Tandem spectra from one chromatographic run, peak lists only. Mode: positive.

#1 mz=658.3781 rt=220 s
(70.0299, 0.09) (120.0532, 0.08) (169.1119, 0.09) (211.1260, 0.08) (217.1161, 0.08) (245.0983, 1.00) (246.1013, 0.14) (342.1719, 0.21) (427.2661, 0.09) (455.2610, 0.20) (472.2877, 0.10) (583.3225, 0.38) (584.3250, 0.15) (638.3525, 0.08)

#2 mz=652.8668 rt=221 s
(116.0425, 0.48) (169.1116, 0.52) (227.0858, 0.26) (310.1290, 0.40) (342.1709, 0.46) (381.2057, 0.52) (409.2016, 1.00) (410.2051, 0.21) (427.2647, 0.22) (455.2601, 0.46) (480.2784, 0.22) (508.2733, 0.68) (583.3224, 0.66) (584.3256, 0.23)

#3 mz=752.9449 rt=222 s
(70.0303, 0.03) (183.1285, 0.04) (189.0670, 0.05) (197.1095, 0.03) (211.1258, 0.04) (263.1249, 0.35) (264.1281, 0.06) (360.1833, 1.00) (361.1863, 0.24) (362.1890, 0.03) (555.2675, 0.05) (555.7696, 0.03) (638.3503, 0.04) (751.4364, 0.06)

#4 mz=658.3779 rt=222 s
(70.0303, 0.11) (86.0637, 0.09) (120.0532, 0.13) (189.0665, 0.16) (211.1262, 0.12) (229.1377, 0.16) (245.0979, 1.00) (246.1004, 0.11) (342.1716, 0.20) (360.1838, 0.09) (427.2657, 0.10) (455.2610, 0.17) (583.3229, 0.36) (584.3267, 0.14)

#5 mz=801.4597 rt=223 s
(169.1118, 0.74) (183.1285, 0.35) (189.0670, 0.20) (197.1093, 0.17) (211.1265, 0.36) (338.1249, 0.52) (342.2291, 0.72) (343.2337, 0.15) (409.2020, 0.58) (437.1979, 1.00) (438.2023, 0.25) (449.2354, 0.23) (550.2856, 0.34) (607.3103, 0.17)

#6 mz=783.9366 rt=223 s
(183.1285, 0.22) (199.0883, 0.30) (211.1261, 0.31) (227.0856, 1.00) (263.1267, 0.49) (298.1656, 0.22) (340.1768, 0.41) (345.1480, 0.25) (360.1837, 0.27) (397.2376, 0.36) (441.3027, 0.53) (489.2344, 0.76) (496.3094, 0.54) (583.3224, 0.52)

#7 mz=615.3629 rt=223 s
(70.0305, 0.36) (86.0639, 0.30) (116.0428, 1.00) (120.0539, 0.36) (183.1284, 0.35) (211.1259, 0.27) (217.1161, 0.32) (227.0849, 0.45) (308.1850, 0.30) (342.1725, 0.80) (427.2652, 0.33) (455.2601, 0.71) (583.3235, 0.73) (584.3274, 0.32)

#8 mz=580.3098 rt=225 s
(70.0302, 0.38) (86.0642, 0.74) (118.0585, 0.34) (167.0601, 0.26) (169.1121, 1.00) (183.1293, 0.15) (195.0573, 0.29) (197.1086, 0.23) (213.0692, 0.21) (231.1537, 0.50) (241.0660, 0.17) (338.1266, 0.25) (424.2083, 0.42) (500.2822, 0.33)

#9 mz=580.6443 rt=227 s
(70.0301, 0.46) (72.0466, 0.18) (86.0642, 0.64) (118.0584, 0.39) (167.0598, 0.20) (169.1116, 1.00) (195.0571, 0.25) (197.1100, 0.29) (213.0707, 0.19) (231.1531, 0.56) (241.0665, 0.17) (338.1249, 0.28) (424.2064, 0.27) (500.2832, 0.22)

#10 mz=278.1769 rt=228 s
(91.0228, 0.49) (105.0405, 0.53) (117.0422, 0.67) (155.0621, 0.43) (178.0569, 0.32) (179.0642, 0.38) (191.0658, 1.00) (192.0719, 0.26) (203.0670, 0.28) (204.0742, 0.34) (205.0826, 0.56) (218.0917, 0.72) (233.1164, 0.78) (278.1768, 0.38)

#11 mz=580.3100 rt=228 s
(70.0301, 0.52) (86.0641, 0.73) (118.0589, 0.28) (120.0535, 0.20) (169.1116, 1.00) (195.0578, 0.35) (197.1082, 0.23) (229.1373, 0.40) (231.1540, 0.38) (239.1230, 0.20) (241.0672, 0.25) (338.1267, 0.26) (409.2010, 0.19) (424.2089, 0.39)

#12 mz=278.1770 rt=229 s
(91.0227, 0.48) (105.0404, 0.57) (117.0422, 0.65) (155.0622, 0.39) (178.0567, 0.28) (179.0642, 0.37) (191.0655, 1.00) (192.0712, 0.27) (203.0670, 0.31) (204.0744, 0.34) (205.0823, 0.61) (218.0916, 0.71) (233.1161, 0.81) (278.1774, 0.40)

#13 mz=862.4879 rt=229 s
(169.1111, 0.04) (189.0682, 0.03) (231.1545, 0.04) (409.2016, 0.04) (437.1982, 0.05) (741.9430, 0.03) (742.4492, 0.03) (812.4506, 0.05) (812.9505, 0.03) (858.9295, 0.10) (859.4321, 0.07) (859.9339, 0.04) (860.4298, 0.03) (862.4860, 1.00)

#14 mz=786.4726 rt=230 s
(70.0307, 0.20) (86.0642, 0.46) (183.1291, 0.45) (189.0669, 0.41) (211.1265, 0.51) (231.1536, 1.00) (324.2182, 0.27) (360.1820, 0.30) (393.2415, 0.34) (421.2418, 0.25) (441.3021, 0.63) (478.2611, 0.39) (566.3196, 0.32) (615.3435, 0.22)

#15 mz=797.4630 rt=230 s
(86.0644, 0.09) (183.1278, 0.07) (189.0667, 0.21) (211.1264, 0.12) (226.1380, 0.06) (229.1367, 0.10) (231.1537, 0.09) (251.0516, 0.08) (263.1251, 0.46) (360.1825, 0.47) (361.1855, 0.10) (441.3022, 0.07) (475.2885, 0.09) (797.4626, 1.00)

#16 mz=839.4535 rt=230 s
(169.1115, 0.19) (227.0859, 0.22) (310.1287, 0.17) (381.2053, 0.33) (409.2018, 0.85) (410.2047, 0.20) (480.2778, 0.25) (489.2340, 0.33) (508.2732, 1.00) (509.2759, 0.29) (583.3231, 0.49) (584.3257, 0.20) (607.3439, 0.40) (608.3476, 0.15)

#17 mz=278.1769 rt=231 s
(91.0224, 0.38) (105.0405, 0.58) (117.0418, 0.71) (155.0620, 0.42) (179.0639, 0.37) (191.0659, 1.00) (192.0723, 0.24) (203.0667, 0.32) (204.0742, 0.33) (205.0813, 0.51) (218.0910, 0.66) (233.1161, 0.67) (251.0662, 0.66) (278.1777, 0.30)

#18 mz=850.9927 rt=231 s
(169.1116, 0.52) (211.1269, 0.26) (231.1536, 0.48) (338.1256, 0.32) (381.2050, 0.22) (409.2014, 1.00) (410.2052, 0.22) (437.1978, 0.78) (441.3007, 0.37) (480.2768, 0.21) (508.2730, 0.67) (509.2747, 0.21) (550.2845, 0.33) (607.3405, 0.28)

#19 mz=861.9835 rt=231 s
(169.1122, 0.08) (189.0668, 0.08) (211.1262, 0.05) (231.1527, 0.06) (381.2051, 0.05) (409.2021, 0.11) (508.2726, 0.09) (727.3592, 0.06) (858.4268, 0.42) (858.9276, 0.51) (859.4286, 0.30) (859.9307, 0.17) (860.4290, 0.07) (861.9859, 1.00)

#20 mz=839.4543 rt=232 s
(169.1116, 0.26) (227.0854, 0.26) (263.1284, 0.22) (310.1283, 0.23) (381.2056, 0.36) (409.2018, 0.95) (410.2067, 0.20) (480.2780, 0.23) (489.2343, 0.34) (508.2741, 1.00) (509.2767, 0.32) (583.3226, 0.48) (584.3250, 0.22) (607.3433, 0.43)

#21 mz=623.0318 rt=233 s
(171.0551, 0.05) (189.0670, 0.28) (331.9438, 0.09) (351.9508, 0.06) (393.9629, 0.16) (413.9705, 0.11) (415.9667, 0.11) (455.9842, 0.16) (475.9893, 0.20) (477.9845, 0.35) (540.0035, 0.93) (541.0060, 0.11) (558.0145, 0.31) (623.0316, 1.00)

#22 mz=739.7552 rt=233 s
(86.0638, 0.38) (120.0536, 0.22) (150.0356, 0.22) (189.0676, 1.00) (211.1260, 0.23) (227.0848, 0.43) (229.1377, 0.34) (263.1270, 0.41) (455.2617, 0.24) (583.3207, 0.47) (584.3214, 0.21) (644.0093, 0.24) (718.3606, 0.34) (736.4122, 0.38)

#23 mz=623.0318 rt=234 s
(189.0664, 0.17) (289.9310, 0.08) (331.9434, 0.15) (351.9509, 0.09) (393.9634, 0.29) (413.9712, 0.15) (415.9655, 0.14) (455.9820, 0.20) (475.9909, 0.22) (477.9850, 0.41) (540.0038, 1.00) (541.0087, 0.11) (558.0149, 0.35) (623.0314, 1.00)

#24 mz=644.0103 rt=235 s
(86.0648, 0.21) (120.0529, 0.21) (129.0768, 0.24) (183.1279, 0.24) (189.0662, 0.35) (227.1016, 0.23) (229.1365, 0.28) (255.0998, 0.85) (263.1252, 0.20) (280.1308, 0.38) (283.0948, 1.00) (284.0976, 0.23) (380.1521, 0.42) (644.0120, 0.36)

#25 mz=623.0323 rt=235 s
(189.0668, 0.11) (289.9306, 0.06) (331.9434, 0.12) (351.9523, 0.10) (393.9628, 0.23) (413.9698, 0.15) (415.9654, 0.14) (455.9821, 0.22) (475.9895, 0.23) (477.9843, 0.37) (540.0034, 1.00) (541.0054, 0.10) (558.0151, 0.32) (623.0312, 0.98)

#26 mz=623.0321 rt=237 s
(189.0666, 0.30) (289.9322, 0.07) (331.9438, 0.13) (351.9514, 0.10) (393.9635, 0.23) (413.9701, 0.13) (415.9655, 0.15) (455.9823, 0.19) (475.9904, 0.22) (477.9855, 0.40) (540.0035, 1.00) (541.0062, 0.09) (558.0154, 0.34) (623.0320, 0.97)

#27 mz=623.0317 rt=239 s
(189.0668, 0.24) (331.9436, 0.13) (351.9518, 0.08) (393.9629, 0.20) (413.9691, 0.15) (415.9661, 0.16) (455.9827, 0.20) (457.9784, 0.07) (475.9901, 0.21) (477.9856, 0.39) (540.0040, 1.00) (541.0056, 0.10) (558.0148, 0.31) (623.0315, 0.95)

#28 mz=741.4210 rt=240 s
(183.1289, 0.04) (211.1255, 0.03) (227.1012, 0.11) (231.1541, 0.05) (255.0983, 0.48) (256.1005, 0.08) (283.0948, 1.00) (284.0982, 0.20) (380.1527, 0.99) (381.1562, 0.25) (465.2457, 0.10) (493.2408, 0.29) (494.2444, 0.09) (606.3275, 0.05)

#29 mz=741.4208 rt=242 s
(183.1289, 0.04) (227.1008, 0.12) (231.1538, 0.05) (255.0981, 0.52) (256.1018, 0.09) (283.0948, 1.00) (284.0984, 0.20) (380.1529, 1.00) (381.1552, 0.27) (465.2441, 0.10) (466.2487, 0.04) (493.2410, 0.25) (494.2451, 0.08) (606.3277, 0.05)

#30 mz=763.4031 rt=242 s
(70.0301, 0.04) (120.0535, 0.03) (189.0679, 0.05) (364.2115, 0.06) (463.2855, 0.23) (464.2889, 0.06) (618.3253, 0.04) (646.3185, 0.09) (647.3250, 0.03) (664.3329, 0.17) (665.3342, 0.05) (745.3926, 0.14) (746.3957, 0.07) (763.4034, 1.00)

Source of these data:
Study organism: Skin microbe isolates
Mass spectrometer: impact HD
Sample: material: culture extract of skin isolate; extract: SPE HLB, 100% MeOH elution; medium: TSB; setting: human skin isolate
Title: Human Skin Microbiome Isolates
Keywords: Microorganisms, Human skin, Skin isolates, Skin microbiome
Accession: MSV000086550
